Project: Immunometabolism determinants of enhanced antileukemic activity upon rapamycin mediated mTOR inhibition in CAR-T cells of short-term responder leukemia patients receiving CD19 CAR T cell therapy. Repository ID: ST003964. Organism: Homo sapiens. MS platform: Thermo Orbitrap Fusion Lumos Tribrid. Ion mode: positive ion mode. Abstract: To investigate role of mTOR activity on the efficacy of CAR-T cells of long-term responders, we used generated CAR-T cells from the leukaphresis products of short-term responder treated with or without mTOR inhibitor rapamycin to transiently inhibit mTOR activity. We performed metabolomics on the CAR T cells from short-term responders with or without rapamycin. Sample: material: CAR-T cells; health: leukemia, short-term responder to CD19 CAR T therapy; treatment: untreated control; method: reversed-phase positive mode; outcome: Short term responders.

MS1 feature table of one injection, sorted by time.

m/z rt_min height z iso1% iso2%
185.115 11.28 7.7e5 - - -
262.165 11.28 4.7e5 - - -
244.154 11.29 3.6e5 - - -
228.160 11.30 3.0e5 - - -
123.080 11.33 1.7e6 - - -
257.138 11.33 3.8e5 - - -
246.170 11.33 3.6e5 - - -
186.149 11.35 3.1e5 - - -
246.134 11.38 5.5e5 - - -
229.107 11.38 3.3e5 - - -
198.149 11.40 1.2e6 - - -
216.159 11.40 7.6e5 - - -
238.142 11.40 4.8e5 - - -
242.175 11.44 1.5e6 1 16 -
282.168 11.44 4.6e5 - - -
410.275 11.44 3.4e5 - - -
176.972 11.44 3.3e5 - - -
331.208 11.45 7.1e5 - - -
276.180 11.45 3.0e5 - - -
355.063 11.47 2.1e6 1 24 -
309.227 11.47 1.1e6 1 14 -
260.186 11.48 4.4e5 - - -
244.191 11.49 4.6e5 - - -
285.206 11.51 3.2e5 - - -
123.080 11.55 2.0e6 - - -
215.128 11.55 6.3e5 - - -
233.079 11.55 3.3e5 - - -
271.172 11.58 1.9e6 - - -
118.086 11.58 1.2e6 - - -
318.228 11.58 6.1e5 - - -
311.165 11.59 8.9e5 - - -
144.138 11.60 1.3e6 - - -
171.149 11.62 4.8e5 - - -
335.147 11.67 5.5e5 - - -
385.147 11.68 6.9e5 - - -
378.283 11.68 5.9e5 - - -
380.191 11.68 4.7e5 - - -
332.225 11.68 3.5e5 - - -
348.238 11.69 5.1e5 - - -
217.957 11.71 3.9e5 - - -
237.111 11.75 3.4e5 - - -
242.175 11.76 8.0e5 - - -
256.154 11.76 3.2e5 - - -
269.157 11.77 2.1e6 - - -
264.157 11.77 3.4e5 - - -
283.190 11.79 1.6e6 1 20 -
167.013 11.79 5.9e5 - - -
323.184 11.80 1.1e6 1 19 -
1319.677 11.80 3.6e5 - - -
252.157 11.82 1.6e6 - - -
184.170 11.82 7.8e5 - - -
253.162 11.82 6.7e5 - - -
262.238 11.82 6.7e5 - - -
166.159 11.82 4.5e5 - - -
149.132 11.82 3.5e5 - - -
1222.194 11.83 4.9e5 - - -
1222.481 11.83 4.0e5 - - -
1069.797 11.83 4.0e5 - - -
256.191 11.84 1.6e6 - - -
1069.672 11.84 5.9e5 - - -
1069.547 11.84 5.4e5 - - -
1069.420 11.84 5.0e5 - - -
251.146 11.84 3.9e5 - - -
296.184 11.84 3.7e5 - - -
1222.337 11.85 5.1e5 - - -
327.160 11.85 4.8e5 - - -
1222.053 11.85 4.2e5 - - -
183.138 11.86 4.0e5 - - -
222.147 11.87 7.1e5 - - -
309.149 11.89 5.9e5 - - -
384.295 11.92 8.2e5 1 24 -
258.170 11.92 5.6e5 - - -
367.269 11.93 6.4e5 - - -
277.107 11.93 5.7e5 - - -
389.251 11.93 4.9e5 - - -
353.145 11.93 4.0e5 - - -
270.160 11.94 3.3e5 - - -
136.022 11.96 4.6e5 - - -
315.180 11.96 3.4e5 - - -
216.196 11.97 1.7e6 - - -
334.222 11.97 7.5e5 - - -
198.185 11.97 3.5e5 - - -
238.178 11.97 3.1e5 - - -
363.178 11.98 4.4e5 - - -
314.196 11.98 3.1e5 - - -
316.212 11.99 8.2e5 - - -
139.018 11.99 3.1e5 - - -
229.144 12.01 7.8e5 - - -
339.179 12.02 3.9e5 - - -
342.221 12.02 3.1e5 - - -
102.034 12.03 5.3e5 - - -
263.164 12.04 9.0e5 - - -
382.280 12.04 3.3e5 - - -
321.168 12.05 1.4e6 1 18 -
422.275 12.05 3.0e5 - - -
281.175 12.06 1.2e6 1 18 -
272.186 12.06 4.1e5 - - -
258.206 12.08 6.5e5 - - -
111.020 12.09 1.7e6 - - -
339.184 12.12 8.9e5 - - -
